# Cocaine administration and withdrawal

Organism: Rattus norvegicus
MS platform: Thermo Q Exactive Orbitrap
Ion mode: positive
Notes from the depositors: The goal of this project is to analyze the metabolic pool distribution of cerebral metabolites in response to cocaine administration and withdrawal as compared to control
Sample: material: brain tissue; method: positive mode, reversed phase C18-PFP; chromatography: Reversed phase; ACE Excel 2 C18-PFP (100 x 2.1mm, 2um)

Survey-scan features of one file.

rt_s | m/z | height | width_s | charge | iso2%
357 | 807.1 | 4.7e6 | 4 | - | -
357 | 411.3 | 1.0e6 | 3 | - | -
357 | 454.0 | 3.0e5 | 4 | 1 | -
357 | 802.4 | 1.8e5 | 3 | - | -
358 | 805.3 | 2.7e7 | 2 | - | -
358 | 395.2 | 1.4e7 | 3 | 1 | 4
358 | 625.0 | 1.7e6 | 3 | - | -
358 | 803.0 | 8.8e5 | 2 | - | -
358 | 808.8 | 5.4e5 | 3 | - | -
358 | 619.5 | 4.2e5 | 2 | - | -
358 | 185.1 | 3.7e5 | 2 | - | -
358 | 153.2 | 3.5e5 | 2 | 1 | -
358 | 819.7 | 3.2e5 | 2 | 1 | -
358 | 620.4 | 2.9e5 | 3 | - | -
358 | 265.0 | 2.8e5 | 3 | 1 | -
358 | 603.6 | 2.2e5 | 3 | - | -
358 | 604.5 | 1.6e5 | 3 | - | -
358 | 623.4 | 3.9e6 | 2 | - | -
358 | 624.5 | 2.6e6 | 3 | - | -
358 | 625.6 | 2.1e6 | 2 | - | -
358 | 819.0 | 4.0e5 | 3 | - | -
358 | 410.4 | 2.7e5 | 3 | - | -
358 | 621.2 | 2.4e5 | 2 | - | -
358 | 896.7 | 2.1e5 | 2 | 1 | -
358 | 801.4 | 1.8e5 | 3 | - | -
358 | 412.7 | 1.7e5 | 3 | 1 | -
358 | 900.1 | 1.6e5 | 2 | 1 | -
358 | 503.2 | 2.7e5 | 2 | 1 | -
358 | 505.3 | 1.6e5 | 2 | - | -
358 | 427.3 | 1.6e5 | 2 | - | -
360 | 172.9 | 9.2e5 | 3 | 1 | -
360 | 204.7 | 8.0e5 | 3 | 1 | -
360 | 206.7 | 6.4e5 | 3 | - | -
360 | 174.9 | 5.5e5 | 3 | - | -
360 | 326.7 | 3.9e5 | 3 | - | -
360 | 328.7 | 3.9e5 | 3 | 1 | -
360 | 208.7 | 2.9e5 | 3 | - | -
360 | 177.0 | 2.7e5 | 3 | - | -
360 | 204.1 | 2.1e5 | 2 | - | -
360 | 207.9 | 1.6e5 | 3 | - | -
360 | 176.1 | 1.6e5 | 3 | - | -
360 | 330.8 | 3.1e5 | 3 | 1 | -
360 | 161.0 | 1.8e5 | 3 | - | -
367 | 87.2 | 3.5e5 | 10 | - | -
367 | 608.3 | 2.6e5 | 13 | 1 | -
373 | 282.7 | 1.7e5 | 9 | - | -
373 | 642.1 | 1.7e5 | 6 | 1 | 15
375 | 172.9 | 2.3e5 | 3 | - | -
376 | 181.0 | 3.8e5 | 22 | - | -
376 | 139.1 | 2.8e5 | 6 | - | -
376 | 153.1 | 1.8e5 | 6 | - | -
376 | 204.6 | 1.8e5 | 3 | - | -
376 | 198.8 | 1.6e5 | 8 | - | -
376 | 180.3 | 1.8e5 | 28 | - | -
377 | 125.1 | 2.6e5 | 10 | 1 | -
377 | 145.1 | 4.9e5 | 10 | - | -
377 | 181.9 | 2.8e5 | 4 | 1 | -
377 | 195.8 | 9.9e5 | 10 | - | -
379 | 195.2 | 1.9e5 | 14 | - | -
379 | 96.8 | 5.5e5 | 12 | 1 | -
